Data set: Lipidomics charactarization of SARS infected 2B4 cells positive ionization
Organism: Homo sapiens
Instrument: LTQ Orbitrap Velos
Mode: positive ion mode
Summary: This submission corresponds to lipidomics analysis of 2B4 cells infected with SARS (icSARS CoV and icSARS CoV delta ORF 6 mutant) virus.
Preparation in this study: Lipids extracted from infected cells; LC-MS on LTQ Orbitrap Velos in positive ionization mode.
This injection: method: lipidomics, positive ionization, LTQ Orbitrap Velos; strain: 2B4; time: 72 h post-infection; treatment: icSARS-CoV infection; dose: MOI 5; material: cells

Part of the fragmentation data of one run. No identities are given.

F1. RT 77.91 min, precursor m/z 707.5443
690.5367|0.04 689.5794|0.12 592.5069|0.07 581.4236|0.11 580.3899|0.05 185.0117|0.24 184.0070|1.00

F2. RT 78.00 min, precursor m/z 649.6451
633.6888|0.10 632.7269|1.00 631.6603|0.90 593.2822|0.30 393.3823|0.35 375.3788|0.12 338.3630|0.11 337.4010|0.26 325.2986|0.60 309.3699|0.45 281.2266|0.14 267.2793|0.26 253.3123|0.21 239.2877|0.39 225.1877|0.55 211.2474|0.21 197.2038|0.42 183.1246|0.43 169.1770|0.18 155.1165|0.39 141.1055|0.14 127.1481|0.09

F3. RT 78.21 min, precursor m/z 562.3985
546.0880|0.12 545.4865|0.51 544.5431|1.00 534.6261|0.09 532.3480|0.15 529.5792|0.17 520.3177|0.08 519.4400|0.09 516.3815|0.14 512.8102|0.10 502.6851|0.09 490.5876|0.07 485.2335|0.08 475.1331|0.17 459.2695|0.08 404.6584|0.08 389.1827|0.11 324.2441|0.12 280.2910|0.23 279.3039|0.37 277.1039|0.08 132.0484|0.08

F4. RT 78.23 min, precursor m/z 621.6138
605.4589|0.49 604.4513|0.44 603.5649|0.96 579.8832|0.22 577.4973|0.28 547.4518|0.23 366.2184|0.17 365.3508|1.00 347.3994|0.69 337.3355|0.32 309.2921|0.73 297.3238|0.57 267.0880|0.15 253.3072|0.22 239.2099|0.38 225.2772|0.36 211.2205|0.23 197.2042|0.31 184.1826|0.21 183.1023|0.32 155.0926|0.46 141.0891|0.25

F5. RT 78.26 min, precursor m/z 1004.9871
987.9550|0.81 987.0634|1.00 961.7930|0.34 929.4834|0.16 916.6807|0.17 900.5513|0.19 871.8909|0.34 859.5997|0.48 842.6726|0.16 762.5688|0.30 731.7620|0.75 705.7800|0.14 689.5208|0.36 677.5903|0.42 674.8906|0.45 662.6945|0.15 648.8430|0.21 619.6576|0.27 613.7480|0.15 586.2357|0.40 547.4780|0.47 402.2814|0.19

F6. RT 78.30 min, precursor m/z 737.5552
719.7366|0.51 702.4336|0.11 677.6780|0.07 664.4455|0.09 663.4995|0.86 625.7343|0.11 622.4059|0.09 613.5872|0.34 610.3590|0.12 608.4822|0.08 606.4233|0.08 601.5789|0.27 591.6544|0.16 519.3220|0.17 483.7504|0.07 475.2309|0.10 472.3077|0.12 401.2965|0.10 360.4042|0.12 263.3069|1.00 215.1474|0.13 184.1117|0.32

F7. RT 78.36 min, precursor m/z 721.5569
704.4517|0.35 703.1833|0.04 661.4525|0.23 606.4465|0.38 597.5871|0.15 596.3572|0.04 595.4715|0.36 580.6366|0.04 469.1941|0.04 461.3324|0.03 341.3178|0.03 185.1028|0.21 183.9996|1.00

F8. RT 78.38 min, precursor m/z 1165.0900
892.8290|0.04 891.8511|0.84 890.8666|0.46 890.2416|0.07 863.8343|1.00 862.7809|0.64 861.9570|0.09 834.9283|0.03

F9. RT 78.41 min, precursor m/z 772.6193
755.5330|0.07 754.5083|0.07 730.5576|0.03 729.5433|0.16 713.6102|0.03 631.5874|0.33 600.6054|0.04 460.2585|0.05 434.2441|0.06 184.8638|0.04 184.0053|1.00

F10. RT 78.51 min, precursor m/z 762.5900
744.7917|0.03 577.6309|0.15 378.2847|0.04 186.0096|0.11 184.9781|0.25 184.0192|1.00

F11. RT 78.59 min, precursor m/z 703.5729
695.1813|0.05 685.5449|0.22 365.2971|0.22 364.1978|0.21 340.2902|0.04 339.3018|0.06 184.8848|0.03 184.0034|1.00

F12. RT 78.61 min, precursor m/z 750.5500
732.5601|0.32 707.5955|0.05 626.6285|0.03 609.5862|0.17 392.2453|0.23 390.9407|0.03 390.2435|0.52 387.2556|0.38 366.3275|0.03 365.3441|0.07 364.2343|1.00 361.3329|0.16 359.2942|0.04 184.0329|0.05

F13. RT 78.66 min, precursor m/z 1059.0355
1041.9827|0.12 1041.2202|1.00 999.6417|0.21 988.6992|0.15 943.0136|0.14 931.9007|0.08 927.8313|0.15 923.6109|0.04 908.5902|0.19 846.5432|0.08 831.8069|0.07 821.6878|0.09 794.4352|0.10 786.3199|0.16 762.3961|0.08 715.6697|0.14 693.7112|0.05 654.8736|0.09 647.6567|0.04 583.1702|0.10 399.4419|0.09 355.1043|0.13

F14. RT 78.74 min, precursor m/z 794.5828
777.6984|0.13 776.6639|0.07 736.5195|0.05 735.4996|0.48 654.3226|0.06 653.5656|1.00 632.7411|0.10 614.6467|0.20 611.6176|0.04 577.4912|0.06 551.5536|0.07 549.5517|0.25 537.5736|0.07 535.4943|0.12 523.5006|0.55 522.5255|0.06 521.5031|0.27 495.4187|0.08 459.2124|0.06 457.2413|0.07 264.2398|0.13 184.0104|0.79

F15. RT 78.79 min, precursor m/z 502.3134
493.6956|0.06 485.3600|1.00 484.3794|0.06 415.2563|0.04 377.2403|0.30 361.3353|0.12 281.0124|0.04 264.2155|0.11

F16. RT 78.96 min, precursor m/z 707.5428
690.6467|0.04 689.7491|0.07 592.4395|0.11 583.5877|0.07 581.4023|0.15 186.0459|0.03 185.1098|0.17 184.0253|1.00

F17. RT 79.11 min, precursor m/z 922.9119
905.7388|0.28 877.7488|0.24 863.7061|0.20 837.8903|0.48 821.6439|0.45 678.5101|0.20 669.7615|0.24 663.7189|0.77 649.5173|0.18 639.5385|0.26 623.7292|0.36 603.7017|0.35 594.5363|0.29 592.2482|0.46 589.5981|0.24 577.6097|1.00 575.6591|0.15 537.5324|0.23 523.6691|0.20 294.1021|0.17 247.2195|0.16 223.1768|0.17

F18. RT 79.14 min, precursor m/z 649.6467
632.5834|0.69 631.5137|1.00 619.6973|0.21 593.4274|0.12 519.3776|0.09 500.4663|0.10 393.4242|0.34 385.4741|0.14 384.3316|0.09 375.3846|0.21 339.2422|0.07 337.4021|0.21 297.2397|0.14 253.2104|0.13 239.2916|0.14 211.1832|0.26 197.1643|0.15 183.1925|0.15 169.1634|0.12 155.1712|0.09 141.1207|0.16 127.1333|0.08

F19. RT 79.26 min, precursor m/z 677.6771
661.4639|0.22 660.5308|1.00 659.5683|0.66 621.3922|0.34 617.4694|0.73 565.4453|0.10 393.4669|0.77 375.4109|0.69 369.4165|0.17 325.2888|0.13 285.2260|0.22 267.3179|0.44 253.2395|0.25 239.2585|0.22 237.2017|0.10 211.2491|0.12 197.1098|0.36 184.0375|0.15 183.1828|0.21 169.1999|0.26 155.0139|0.13 127.1396|0.13

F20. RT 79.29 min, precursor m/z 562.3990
546.9240|0.08 545.3472|0.54 544.5101|1.00 540.4711|0.12 527.2072|0.33 526.4226|0.26 507.4192|0.13 503.2209|0.09 502.1701|0.25 499.1728|0.09 488.3483|0.14 485.4042|0.19 475.2643|0.16 446.5476|0.09 346.0365|0.11 338.4146|0.08 326.2773|0.11 323.3188|0.18 280.3238|0.24 279.2663|0.20 194.9292|0.09 154.1402|0.12

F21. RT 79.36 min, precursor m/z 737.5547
720.7578|0.16 719.8271|0.30 663.5210|0.62 650.5977|0.05 625.5368|0.11 613.6123|0.35 611.4632|0.05 601.3854|0.08 591.7155|0.07 583.6516|0.15 529.3971|0.15 527.5383|0.05 475.2222|0.12 473.1223|0.05 455.4126|0.05 301.2794|0.06 265.2177|0.10 263.2263|1.00 245.2525|0.05 211.0633|0.06 185.0317|0.07 184.0587|0.15

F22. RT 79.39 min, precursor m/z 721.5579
704.4708|0.26 703.6282|0.07 661.5497|0.34 623.5091|0.03 606.4965|0.34 605.4105|0.03 597.5953|0.13 596.4450|0.03 595.4325|0.32 185.0686|0.17 184.0080|1.00

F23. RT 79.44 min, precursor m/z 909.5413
649.5056|1.00 627.5890|0.11 286.9844|0.05 282.9326|0.19

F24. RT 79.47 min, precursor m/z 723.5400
706.5353|0.16 705.6273|0.17 667.5136|0.03 664.4923|0.24 663.5020|0.03 625.6926|0.10 608.4319|0.04 600.6696|0.07 599.5294|1.00 597.3895|0.03 577.6164|0.07 365.2683|0.10 364.3028|0.08 360.2958|0.06 359.2873|0.06 184.0917|0.03

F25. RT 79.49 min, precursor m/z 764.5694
764.5732|0.23 746.6084|0.22 745.6403|0.05 729.7482|0.05 721.4323|0.10 705.5622|0.11 686.4316|0.06 623.5107|1.00 613.5972|0.06 605.6722|0.06 584.5739|0.04 579.5307|0.15 524.4331|0.05 521.5707|0.16 493.5042|0.04 478.4101|0.05 437.3038|0.07 387.3638|0.13 378.3821|0.28 186.1493|0.04 185.0647|0.11 183.9885|0.28

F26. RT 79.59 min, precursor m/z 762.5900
744.6403|0.05 621.6609|0.05 577.5844|0.18 378.3341|0.05 186.0151|0.13 185.0009|0.30 184.0017|1.00

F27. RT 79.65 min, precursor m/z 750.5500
732.5967|0.31 707.5762|0.08 626.5831|0.03 609.6368|0.16 392.2576|0.20 390.2614|0.58 387.2620|0.37 365.2911|0.11 364.2303|1.00 361.2624|0.18 359.2838|0.05 184.0663|0.04

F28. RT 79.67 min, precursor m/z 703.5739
685.6212|0.26 365.2219|0.22 364.2327|0.23 340.3572|0.06 339.3223|0.07 184.0130|1.00

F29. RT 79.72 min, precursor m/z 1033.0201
1016.2756|0.44 999.7573|0.33 998.2521|0.26 975.5390|0.14 948.5110|1.00 947.4934|0.16 932.7910|0.28 839.5739|0.14 810.4892|0.32 794.6835|0.47 768.5251|0.18 759.5923|0.49 747.8042|0.14 718.9708|0.18 649.6147|0.18 602.5104|0.21 577.3547|0.14 575.8180|0.22 503.3582|0.40 494.2751|0.25 442.1776|0.22 307.2614|0.44

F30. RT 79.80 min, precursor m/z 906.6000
906.6017|1.00 889.6748|0.37 888.8526|0.11 848.8729|0.10 821.6473|0.26 782.8541|0.13 775.8807|0.13 770.6177|0.11 761.6979|0.07 664.4381|0.08 649.7824|0.09 646.6089|0.16 635.6423|0.16 607.7128|0.61 606.7356|0.38 605.7263|0.43 604.7580|0.14 579.5157|0.11 525.3802|0.07 397.4465|0.08 234.0879|0.13 184.1436|0.07

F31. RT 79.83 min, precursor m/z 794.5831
777.6359|0.11 776.7571|0.03 735.5529|0.48 653.5679|1.00 632.7490|0.06 614.6871|0.32 608.8044|0.03 577.6121|0.11 551.5331|0.09 549.5613|0.33 537.5291|0.06 535.5792|0.08 523.5307|0.78 521.5479|0.32 509.6540|0.03 495.5328|0.19 459.2836|0.06 457.2576|0.12 437.2391|0.05 199.0043|0.04 184.9652|0.04 184.0366|0.92

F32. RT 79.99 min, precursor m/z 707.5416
690.6009|0.05 689.5574|0.08 647.5170|0.03 592.4758|0.07 583.4982|0.10 581.4399|0.15 580.4434|0.10 566.5670|0.07 184.9806|0.20 184.0050|1.00

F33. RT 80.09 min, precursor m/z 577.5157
569.2605|0.09 559.5704|0.05 521.5089|0.04 503.5055|0.18 341.3468|0.05 321.2149|0.18 313.3163|0.12 267.3119|0.07 266.2236|0.05 265.2110|1.00 255.2224|0.05 239.1569|0.53 237.1867|0.09 221.2135|0.04 219.1514|0.04 165.1939|0.05 163.1198|0.07 151.1542|0.07 149.1484|0.08 137.1158|0.05 135.1100|0.12 123.0669|0.07

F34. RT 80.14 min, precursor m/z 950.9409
933.8177|1.00 932.3750|0.16 880.0153|0.10 865.4567|0.14 783.2854|0.11 750.0360|0.13 705.8841|0.13 690.9896|0.18 677.8359|0.32 669.8269|0.10 653.6342|0.11 651.6363|0.37 649.6731|0.33 605.6111|0.60 603.5358|0.17 592.6535|0.14 576.7325|0.10 516.5198|0.11 361.4230|0.18 311.3287|0.12 302.9960|0.15 287.1961|0.10

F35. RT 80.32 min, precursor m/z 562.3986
545.5996|0.58 544.5658|1.00 534.5442|0.08 526.4916|0.40 516.9103|0.14 501.5267|0.13 464.4785|0.17 436.8511|0.11 428.3581|0.13 417.4359|0.14 399.8072|0.16 342.7769|0.14 338.2751|0.09 312.3523|0.20 311.3183|0.09 310.0864|0.09 280.2480|0.13 279.3038|0.48 256.0626|0.13 251.1255|0.12 250.2624|0.10 246.2367|0.18

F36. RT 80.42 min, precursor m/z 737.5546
719.7338|0.38 703.7038|0.04 702.4669|0.05 694.9400|0.04 677.4323|0.11 674.6584|0.05 664.4372|0.06 663.5713|0.50 625.5255|0.06 613.6244|0.15 611.5563|0.05 601.5837|0.14 591.6823|0.15 520.4095|0.09 491.3086|0.08 475.3876|0.27 424.5172|0.05 399.1072|0.06 301.2462|0.05 283.1602|0.07 263.2249|1.00 184.1023|0.07

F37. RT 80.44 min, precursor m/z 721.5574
704.2870|0.39 661.4446|0.19 606.4718|0.38 597.5952|0.08 595.4272|0.43 580.6270|0.05 578.5148|0.03 469.2905|0.04 184.9874|0.09 184.0183|1.00

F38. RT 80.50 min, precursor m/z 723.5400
706.6893|0.18 705.7872|0.21 681.6773|0.06 664.4855|0.26 663.6944|0.07 625.5848|0.08 608.4793|0.06 600.5757|0.07 599.5181|1.00 597.3871|0.06 596.2861|0.06 589.5922|0.03 577.6176|0.05 530.8375|0.04 365.2805|0.08 364.3056|0.11 360.3187|0.08 249.0904|0.06 184.0355|0.05

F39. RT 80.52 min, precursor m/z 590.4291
573.3753|1.00 572.6428|0.15 555.4604|0.04 530.4360|0.05 447.3018|0.03 291.2812|0.06 217.1790|0.03

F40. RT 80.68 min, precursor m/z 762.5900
745.3903|0.03 621.6493|0.05 577.5021|0.21 186.0402|0.10 184.9908|0.25 184.0152|1.00

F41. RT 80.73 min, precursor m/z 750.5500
742.1612|0.03 732.6068|0.29 707.5872|0.04 609.5847|0.12 392.2664|0.23 390.2641|0.64 387.3312|0.50 386.3345|0.05 366.2851|0.04 365.2812|0.07 364.2502|1.00 361.3356|0.13 359.3535|0.04 184.0652|0.06

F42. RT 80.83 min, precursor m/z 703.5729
685.5687|0.25 365.2064|0.21 364.2013|0.21 340.3373|0.05 339.2332|0.06 183.9984|1.00

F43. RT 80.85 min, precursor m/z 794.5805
777.4584|0.19 776.6353|0.07 736.5425|0.08 735.5425|0.60 653.5541|0.98 614.6086|0.17 577.5134|0.04 551.4892|0.13 549.4853|0.29 537.5832|0.08 535.4551|0.12 523.4331|0.64 522.5656|0.05 521.5372|0.36 495.5046|0.24 493.3309|0.07 459.3396|0.12 457.2485|0.14 439.3018|0.04 264.2614|0.10 198.9481|0.04 183.9599|1.00

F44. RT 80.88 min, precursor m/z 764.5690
746.7965|0.41 721.5054|0.12 705.5172|0.08 663.5661|0.04 629.6220|0.05 627.8525|0.04 624.5513|0.05 623.5009|1.00 614.3572|0.04 605.8201|0.06 579.6110|0.06 551.5342|0.03 521.5385|0.05 519.4539|0.03 504.3669|0.03 493.4948|0.17 467.5438|0.05 465.5204|0.04 404.2417|0.05 387.2694|0.07 378.2831|0.17 184.0419|0.19

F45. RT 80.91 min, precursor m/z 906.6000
889.8107|0.26 888.6391|0.31 883.8928|0.14 847.6785|0.16 821.6489|0.39 789.6025|0.16 782.7588|0.17 770.5838|0.17 761.7026|0.18 679.3749|0.16 650.6113|0.16 647.5413|0.12 646.6448|0.44 633.7087|0.76 632.9536|0.29 607.6426|1.00 606.6065|0.45 605.6140|0.99 603.6780|0.17 579.6279|0.14 578.7095|0.14 358.3406|0.12

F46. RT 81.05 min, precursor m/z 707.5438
689.5793|0.08 672.5095|0.03 666.5456|0.03 592.4158|0.12 583.5595|0.10 581.4045|0.27 580.5217|0.09 561.8464|0.08 285.3498|0.03 266.3113|0.03 184.9877|0.22 184.0127|1.00

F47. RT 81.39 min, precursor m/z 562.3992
545.4418|0.48 544.6227|1.00 541.6728|0.33 539.9644|0.15 526.5676|0.17 518.8522|0.23 493.3269|0.23 478.9688|0.22 475.5113|0.19 460.3390|0.21 446.3986|0.29 436.7377|0.23 426.2110|0.21 395.3421|0.15 336.3167|0.16 327.8362|0.31 312.3669|0.15 281.3340|0.26 280.2950|0.42 237.2176|0.19 209.2120|0.14 183.1073|0.17

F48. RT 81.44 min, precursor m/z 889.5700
872.8308|0.43 871.6470|0.61 850.7178|0.09 821.5040|0.07 805.3109|0.11 804.4707|0.15 771.7274|0.07 758.6884|0.66 640.6822|0.08 632.7050|0.07 629.5370|1.00 627.6333|0.11 622.5498|0.08 607.5650|0.21 604.5723|0.13 590.5573|0.35 589.5760|0.27 505.3278|0.14 301.1674|0.08 285.0732|0.10 284.0729|0.10 283.0409|0.35

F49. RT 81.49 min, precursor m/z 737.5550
720.5153|0.08 719.4274|0.43 695.2006|0.09 694.3597|0.09 677.4342|0.09 664.4081|0.10 663.5739|0.44 647.6896|0.08 639.6647|0.06 613.5750|0.11 601.4806|0.07 591.7523|0.19 551.5605|0.06 519.1994|0.09 482.6838|0.07 475.3051|0.35 451.4681|0.06 389.2724|0.07 263.2984|1.00 245.2417|0.06 184.0260|0.11 171.0070|0.07

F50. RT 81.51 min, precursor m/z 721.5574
704.4349|0.35 703.6540|0.05 661.5154|0.26 606.4075|0.28 597.4959|0.09 596.3172|0.04 595.4001|0.32 592.4580|0.05 580.5547|0.07 469.2603|0.03 185.0149|0.15 184.0312|1.00

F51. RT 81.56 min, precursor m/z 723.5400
706.5216|0.29 705.6469|0.32 681.5673|0.03 664.5125|0.26 663.5402|0.04 661.6099|0.04 625.6158|0.12 599.6150|1.00 597.4499|0.08 596.3855|0.06 577.6470|0.19 530.9382|0.05 459.3050|0.04 440.0691|0.04 365.3203|0.19 364.2598|0.28 360.3038|0.10 359.3719|0.04 328.2036|0.05 249.2050|0.04 233.2142|0.05 184.0895|0.04

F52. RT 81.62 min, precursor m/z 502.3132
496.0141|0.04 485.3495|1.00 484.2461|0.05 415.4439|0.04 377.2146|0.17 361.2496|0.08 359.2005|0.03 264.2018|0.09

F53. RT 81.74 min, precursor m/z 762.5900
621.6046|0.04 577.4821|0.18 378.3309|0.04 186.0281|0.11 185.0434|0.26 183.9945|1.00

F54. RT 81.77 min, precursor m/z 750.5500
732.5585|0.24 707.6115|0.06 626.7585|0.04 609.5370|0.15 392.3101|0.21 390.2382|0.52 387.2855|0.35 365.2404|0.07 364.2415|1.00 361.2398|0.08 359.3096|0.04 184.0700|0.07

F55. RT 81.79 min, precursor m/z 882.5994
865.9116|0.13 864.7556|0.18 797.6372|0.15 786.7791|0.07 746.4543|0.09 626.6006|0.11 625.5258|0.23 624.6609|0.08 623.4551|0.16 622.5631|1.00 621.5875|0.16 609.5458|0.19 608.5164|0.14 601.6251|0.12 600.5891|0.43 599.5463|0.54 581.6297|0.09 580.6152|0.09 537.6322|0.17 525.5070|0.07 287.0316|0.33 283.0297|0.20

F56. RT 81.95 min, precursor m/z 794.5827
777.6234|0.15 776.5092|0.08 736.5550|0.15 735.6155|0.73 653.5906|1.00 632.7296|0.11 623.4492|0.07 614.7224|0.23 551.5793|0.13 549.6763|0.37 537.4789|0.12 535.5311|0.10 523.4902|0.90 521.4918|0.32 495.5303|0.11 459.2974|0.12 457.3107|0.08 444.4575|0.06 439.3827|0.06 438.2493|0.07 264.2814|0.09 184.0549|0.87

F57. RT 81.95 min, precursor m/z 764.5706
664.5348|0.07 622.2982|0.07 491.9116|0.07 391.7073|0.07 369.3722|0.07 341.9070|0.07 316.3635|0.08 193.9292|0.06 186.0769|0.13 185.0756|0.19 184.1895|0.08 184.0724|1.00 181.2266|0.07 180.0460|0.07 102.1273|0.33

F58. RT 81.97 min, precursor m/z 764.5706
747.6172|0.10 746.6866|0.20 742.8478|0.05 729.6274|0.06 705.4840|0.11 682.4045|0.05 663.6148|0.06 642.4386|0.06 629.7127|0.05 623.4967|1.00 579.3716|0.24 547.7078|0.06 535.5677|0.05 475.2790|0.06 467.4529|0.06 387.1860|0.07 378.2823|0.32 376.1324|0.05 339.3019|0.10 186.0187|0.09 185.0633|0.08 184.0128|0.29

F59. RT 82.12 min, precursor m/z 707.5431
690.4850|0.05 689.7619|0.07 647.3220|0.05 595.4880|0.06 592.5024|0.05 591.2344|0.05 583.5824|0.06 581.5464|0.17 580.4676|0.09 566.5386|0.03 524.7518|0.04 266.2358|0.03 185.0894|0.17 184.0223|1.00

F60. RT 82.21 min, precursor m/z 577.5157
569.1640|0.11 560.4568|0.04 559.5634|0.06 503.4568|0.17 341.3472|0.05 321.2506|0.36 313.3091|0.08 295.3584|0.05 266.1862|0.07 265.1910|1.00 247.2455|0.23 239.1775|0.59 237.2557|0.09 221.1862|0.08 165.1954|0.06 163.1382|0.04 151.0850|0.06 149.1760|0.06 139.0900|0.04 137.0068|0.08 135.0757|0.07 121.0323|0.04

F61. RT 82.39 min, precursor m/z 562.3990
554.2156|0.14 548.9764|0.09 545.6011|0.24 544.6130|1.00 534.5339|0.09 527.7299|0.08 527.0962|0.11 526.2814|0.18 517.5098|0.09 512.5211|0.08 492.1699|0.13 488.4839|0.25 483.1677|0.14 432.3542|0.08 419.2814|0.13 414.4218|0.11 377.8286|0.08 298.3369|0.07 280.2303|0.11 278.1643|0.08 264.1988|0.14 263.2272|0.11

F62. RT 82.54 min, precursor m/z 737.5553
720.5807|0.14 719.7983|0.05 695.9371|0.08 663.5439|0.45 613.5822|0.15 610.5565|0.06 608.4181|0.07 607.4946|0.05 601.5963|0.19 598.2396|0.06 591.5114|0.08 519.3997|0.13 511.4773|0.04 475.4265|0.11 473.4070|0.04 467.4565|0.04 453.3423|0.05 449.5471|0.11 379.4583|0.11 263.2230|1.00 185.0585|0.06 184.1195|0.17

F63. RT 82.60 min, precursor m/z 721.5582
704.6467|0.22 703.7957|0.17 681.6226|0.04 661.4621|0.18 606.4771|0.40 604.8936|0.05 597.5601|0.16 595.4070|0.43 593.3718|0.05 592.3419|0.03 580.6035|0.04 575.6328|0.04 185.0053|0.17 183.9871|1.00
